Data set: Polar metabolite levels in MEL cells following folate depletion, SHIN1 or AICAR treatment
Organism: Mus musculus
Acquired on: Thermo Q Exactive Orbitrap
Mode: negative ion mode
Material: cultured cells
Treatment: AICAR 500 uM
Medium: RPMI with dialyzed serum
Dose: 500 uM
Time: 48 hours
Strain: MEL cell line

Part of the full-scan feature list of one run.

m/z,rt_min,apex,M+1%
94.980,0.26,5.0e6,-
94.981,0.56,4.5e6,-
94.980,0.63,4.8e6,0
94.980,0.83,5.0e6,-
94.980,1.36,5.1e6,0
94.980,1.59,5.4e6,-
865.506,1.64,3.0e6,55
819.521,1.64,2.8e6,52
885.553,1.66,2.1e6,53
747.520,1.66,1.7e6,53
883.538,1.66,1.3e6,55
298.943,1.78,4.0e7,4
283.264,1.78,4.0e6,20
265.147,1.78,3.3e6,14
792.543,1.78,2.1e6,45
818.558,1.78,1.6e6,46
281.248,1.78,1.3e6,22
255.232,1.83,7.6e6,16
374.245,1.85,8.0e6,23
820.573,1.85,2.3e6,47
303.144,1.88,1.4e6,16
846.591,1.88,1.2e6,49
205.159,1.88,1.1e6,14
171.139,2.02,2.5e6,11
157.123,2.04,1.1e7,10
165.041,2.04,4.5e6,4
556.326,2.04,1.1e6,31
333.091,2.07,2.5e6,18
192.049,2.07,2.2e6,11
143.108,2.12,8.4e6,9
168.030,2.12,1.3e6,7
307.112,2.16,1.7e7,16
242.176,2.16,3.3e6,14
89.024,2.16,1.4e6,-
94.980,2.19,6.1e6,-
259.045,2.19,1.8e6,9
489.088,2.19,1.6e6,22
173.009,2.19,1.3e6,8
129.092,2.21,1.7e7,7
346.041,2.21,1.7e6,12
216.051,2.24,1.6e7,9
262.056,2.24,6.3e6,10
156.030,2.24,5.6e6,6
158.046,2.24,3.0e6,6
184.025,2.24,2.5e6,14
169.062,2.24,1.9e6,7
188.056,2.24,1.8e6,-
197.056,2.24,1.6e6,8
289.056,2.24,1.3e6,13
202.035,2.26,1.8e6,8
237.124,2.26,1.3e6,14
115.076,2.28,8.8e6,6
228.015,2.28,3.5e6,9
221.066,2.28,1.6e6,-
323.107,2.28,1.4e6,19
526.165,2.28,1.4e6,29
212.020,2.28,1.4e6,9
183.041,2.33,4.9e6,8
99.009,2.33,3.9e6,4
182.046,2.40,1.2e6,9
240.051,2.43,2.1e6,11
201.040,2.43,1.8e6,8
193.025,2.45,1.3e6,8
94.980,2.48,5.1e6,-
197.056,2.50,1.2e6,10
173.056,2.52,1.2e6,7
153.030,2.55,1.6e6,7
167.046,2.55,1.1e6,10
94.980,2.64,6.0e6,-
91.022,2.64,3.4e6,2
275.040,2.67,2.3e6,10
125.035,2.69,8.9e7,6
229.035,2.74,1.2e6,11
245.030,2.76,6.1e6,9
192.066,2.79,8.5e6,11
169.062,2.79,3.3e6,9
204.051,2.79,2.4e6,-
105.019,2.81,5.6e6,-
256.046,2.81,3.5e6,11
161.009,2.86,2.1e6,7
144.030,2.88,6.3e6,5
84.009,2.88,2.1e6,3
101.024,2.88,1.3e6,-
105.019,2.91,2.3e7,3
94.980,2.91,5.9e6,-
186.040,2.91,1.7e6,8
75.009,2.91,1.6e6,-
133.014,2.91,1.5e6,6
101.061,2.93,1.4e6,-
155.046,2.95,9.2e6,6
128.035,2.95,1.3e6,7
367.052,3.00,1.5e6,13
190.035,3.03,4.0e6,7
114.019,3.03,3.1e6,6
172.025,3.03,1.5e6,7
205.035,3.07,2.2e7,7
129.019,3.07,1.6e7,6
419.064,3.07,1.6e7,16
157.014,3.07,1.4e7,7
418.067,3.07,3.8e6,-
173.009,3.07,2.9e6,6
99.009,3.07,2.6e6,-
85.029,3.07,1.3e6,-
143.035,3.07,1.2e6,9
115.003,3.10,1.9e6,5
121.029,3.12,8.4e6,8
231.031,3.12,1.9e6,-
405.048,3.12,1.2e6,12
303.035,3.14,1.6e6,14
174.040,3.17,9.4e6,7
101.032,3.17,1.4e6,-
367.088,3.17,1.3e6,16
285.025,3.19,1.7e6,12
158.009,3.22,5.7e6,6
297.072,3.22,1.1e6,-
259.045,3.26,1.2e7,12
283.057,3.29,3.6e6,13
353.049,3.29,3.3e6,20
215.019,3.29,1.5e6,9
117.019,3.31,2.0e6,-
130.998,3.31,1.9e6,-
89.024,3.34,6.1e6,-
159.030,3.34,2.7e6,6
186.017,3.34,2.4e6,-
187.024,3.36,5.2e7,8
185.057,3.36,4.8e6,8
119.035,3.38,6.9e6,-
111.009,3.38,5.0e6,6
321.063,3.38,3.4e6,12
383.046,3.43,2.3e6,13
135.030,3.48,4.9e7,4
89.024,3.48,2.6e7,3
99.009,3.48,1.6e7,4
191.019,3.48,1.1e7,7
71.014,3.48,6.0e6,3
235.045,3.48,2.7e6,10
75.009,3.48,1.2e6,-
117.019,3.50,2.6e7,5
89.024,3.50,2.5e7,3
161.009,3.50,1.8e7,6
307.084,3.50,1.7e6,13
72.993,3.50,1.2e6,-
121.040,3.53,1.9e6,8
135.056,3.53,1.5e6,7
182.046,3.53,1.2e6,9
105.019,3.57,3.9e6,-
379.069,3.57,2.4e6,11
395.047,3.60,1.3e7,14
188.020,3.60,9.3e6,8
153.067,3.60,4.4e6,8
123.056,3.60,3.3e6,6
121.040,3.60,2.5e6,6
315.035,3.60,2.3e6,14
127.003,3.60,1.9e6,6
429.052,3.60,1.9e6,-
392.047,3.60,1.7e6,-
155.994,3.60,1.5e6,5
154.014,3.60,1.5e6,8
203.019,3.62,5.4e7,8
145.014,3.62,1.0e7,5
202.012,3.62,3.8e6,-
212.020,3.62,3.2e6,10
269.030,3.62,1.2e6,14
115.003,3.67,1.7e6,5
111.056,3.69,1.2e7,6
316.067,3.69,7.3e6,13
424.073,3.69,1.5e6,15
94.980,3.71,6.5e6,-
334.078,3.71,3.4e6,-
250.056,3.71,2.4e6,11
345.046,3.76,3.1e6,15
425.057,3.76,1.7e6,12
129.019,3.83,5.0e6,6
175.024,3.86,3.0e6,-
75.009,3.88,3.1e6,-
135.030,3.91,1.3e6,-
215.067,3.93,1.0e7,10
185.009,3.95,7.9e6,8
94.980,3.98,6.1e6,-
220.046,3.98,5.2e6,-
144.030,4.00,3.0e6,5
75.009,4.03,1.6e7,-
103.003,4.03,1.2e7,-
133.014,4.03,1.6e6,-
160.025,4.10,2.6e6,-
75.009,4.12,3.9e7,3
156.030,4.14,5.2e6,7
346.078,4.14,2.1e6,-
245.030,4.14,1.4e6,11
200.020,4.17,1.8e6,11
128.035,4.17,1.3e6,-
89.024,4.22,3.1e6,-
117.019,4.24,3.1e6,-
75.009,4.29,1.1e8,2
422.094,4.31,3.2e6,18
330.046,4.31,1.2e6,15
141.067,4.33,3.1e6,-
128.035,4.33,1.5e6,-
89.024,4.36,6.1e6,-
72.993,4.38,1.9e6,-
133.014,4.41,3.0e6,-
154.998,4.45,2.9e6,10
94.980,4.48,2.6e6,-
130.998,4.50,4.2e6,-
104.007,4.50,4.0e6,-
219.014,4.50,3.8e6,10
142.998,4.50,3.1e6,6
215.067,4.52,4.9e6,10
277.020,4.52,1.2e6,13
75.009,4.55,1.7e8,2
103.003,4.57,1.1e8,-
89.024,4.57,3.2e7,-
409.026,4.57,1.5e6,16
135.030,4.59,3.4e6,-
75.011,4.59,1.3e6,9
105.008,4.59,1.2e6,-
89.024,4.64,5.7e7,-
72.993,4.64,1.4e7,-
115.003,4.64,2.4e6,-
118.022,4.64,2.0e6,-
74.001,4.67,4.3e6,-
189.004,4.69,2.6e7,7
133.014,4.69,1.6e7,5
379.015,4.69,1.1e7,13
411.041,4.69,6.2e6,15
362.041,4.69,5.6e6,-
275.021,4.69,4.0e6,9
274.025,4.69,1.2e6,-
89.024,4.71,7.9e7,3
363.037,4.71,2.3e7,13
161.009,4.71,7.9e6,6
117.019,4.74,7.4e7,4
221.030,4.74,5.3e7,8
443.067,4.74,2.4e7,16
149.045,4.74,1.5e7,6
71.014,4.74,1.0e7,3
135.030,4.74,7.1e6,4
465.049,4.74,3.9e6,19
186.040,4.74,3.1e6,7
218.103,4.74,3.0e6,11
110.975,4.74,1.8e6,-
291.052,4.74,1.2e6,11
115.003,4.76,4.4e6,5
99.009,4.76,3.8e6,5
105.019,4.78,2.2e6,-
101.024,4.78,1.5e6,-
142.014,4.81,2.0e6,6
335.062,4.86,2.7e6,13
190.035,4.86,2.5e6,-
451.053,4.88,2.3e7,16
450.057,4.88,5.9e6,-
480.080,4.88,1.9e6,20
101.024,4.88,1.9e6,5
174.099,4.90,9.0e6,-
94.980,4.90,6.3e6,-
164.071,4.90,5.1e6,10
565.086,4.90,4.5e6,19
250.056,4.90,2.4e6,10
173.009,4.93,2.2e6,-
128.035,4.93,1.7e6,-
137.035,4.95,2.0e6,6
105.019,5.05,4.3e6,4
261.042,5.16,5.1e6,7
349.058,5.16,2.0e6,11
247.063,5.16,1.5e6,-
260.046,5.16,1.2e6,-
202.035,5.26,1.3e6,-
128.035,5.28,1.9e6,-
334.078,5.28,1.8e6,13
146.046,5.28,1.5e6,7
135.031,5.31,6.0e6,4
316.067,5.31,4.5e6,13
147.030,5.43,7.0e6,6
171.077,5.43,5.5e6,7
289.037,5.43,1.6e6,13
127.051,5.45,3.5e6,5
109.040,5.45,2.6e6,5
319.047,5.45,1.3e6,12
89.024,5.50,6.3e6,-
130.087,5.55,1.7e7,6
137.104,5.57,7.1e6,-
182.057,5.60,1.2e6,7
257.089,5.62,3.3e7,10
125.047,5.67,7.0e6,5
279.071,5.67,1.1e6,10
89.024,5.69,6.8e6,-
89.024,5.93,6.9e6,-
267.073,6.08,1.8e6,11
129.019,6.22,7.0e6,5
200.020,6.22,4.8e6,8
191.019,6.22,4.5e6,7
392.047,6.22,2.8e6,15
111.009,6.22,1.4e6,6
99.009,6.22,1.4e6,5
147.030,6.22,1.3e6,-
177.040,6.22,1.2e6,7
173.009,6.24,3.2e6,7
142.998,6.24,1.4e6,7
190.035,6.24,1.3e6,7
363.037,6.29,1.6e6,9
289.037,6.29,1.3e6,11
233.030,6.29,1.3e6,-
89.024,6.32,7.3e6,-
128.035,6.36,1.3e6,-
163.025,6.39,1.1e7,6
201.088,6.39,4.1e6,9
254.015,6.39,3.6e6,-
355.052,6.39,3.3e6,12
89.024,6.46,7.2e6,-
111.020,6.60,1.5e6,-
187.042,6.68,1.9e6,-
261.042,6.68,1.8e6,-
89.024,7.06,1.4e6,-
306.063,7.10,1.1e6,-
114.056,7.25,2.2e6,-
116.071,7.25,1.9e6,5
128.035,7.29,2.3e7,5
269.077,7.29,5.6e6,13
122.085,7.29,1.9e6,-
187.024,7.33,4.0e8,8
155.009,7.33,4.8e7,6
154.998,7.33,4.6e7,6
111.020,7.33,3.0e7,4
159.030,7.33,1.5e7,7
127.003,7.33,1.5e7,5
375.057,7.33,8.5e6,16
89.024,7.33,5.3e6,-
186.017,7.33,4.5e6,-
99.009,7.33,1.9e6,-
88.004,7.33,1.9e6,-
147.030,7.33,1.8e6,-
271.026,7.33,1.8e6,-
343.042,7.33,1.7e6,-
307.047,7.33,1.7e6,-
185.009,7.33,1.5e6,-
118.014,7.33,1.5e6,-
143.035,7.33,1.4e6,-
124.988,7.33,1.4e6,-
98.001,7.33,1.4e6,-
287.021,7.33,1.2e6,-
207.051,7.33,1.2e6,-
141.019,7.33,1.2e6,-
175.024,7.36,7.0e7,6
159.010,7.36,4.5e7,4
75.009,7.36,3.4e7,2
169.014,7.36,2.3e7,7
142.998,7.36,1.3e7,5
158.014,7.36,1.1e7,6
331.041,7.36,8.6e6,13
111.009,7.36,3.6e6,-
363.057,7.36,3.4e6,-
203.019,7.36,2.8e6,-
260.021,7.36,2.1e6,-
187.016,7.36,2.1e6,-
157.025,7.36,2.0e6,-
223.046,7.36,2.0e6,-
172.025,7.36,1.3e6,-
259.026,7.36,1.2e6,-
174.017,7.36,1.2e6,-
113.035,7.36,1.1e6,-
176.020,7.40,4.9e6,5
304.067,7.40,3.0e6,14
337.041,7.40,1.4e6,-
352.052,7.40,1.3e6,-
115.003,7.44,4.5e7,5
114.056,7.44,8.9e6,6
104.035,7.44,4.9e6,3
130.998,7.44,2.3e6,-
120.070,7.44,1.7e6,-
375.038,7.44,1.3e6,-
103.003,7.44,1.2e6,-
191.019,7.48,2.4e7,7
129.019,7.48,1.3e7,5
391.032,7.48,4.1e6,15
105.019,7.48,2.2e6,-
349.022,7.48,1.5e6,-
228.998,7.52,3.1e6,9
383.046,7.52,1.8e6,-
305.032,7.55,4.3e6,12
145.014,7.55,4.2e6,-
205.035,7.55,3.4e6,7
245.077,7.55,2.2e6,9
174.040,7.55,1.9e6,-
180.066,7.59,4.5e6,11
261.061,7.59,1.8e6,12
217.035,7.59,1.5e6,-
94.980,7.63,4.4e6,-
190.093,7.63,4.4e6,-
105.015,7.63,1.9e6,-
352.088,7.67,3.9e6,14
135.030,7.67,1.8e6,-
105.019,7.71,5.2e8,0
234.991,7.71,1.2e6,-
106.022,7.74,1.9e7,-
253.002,7.74,6.3e6,5
341.018,7.74,5.1e6,11
105.023,7.74,3.5e6,13
105.022,7.74,3.4e6,14
105.024,7.74,1.5e6,-
219.031,7.78,1.3e8,7
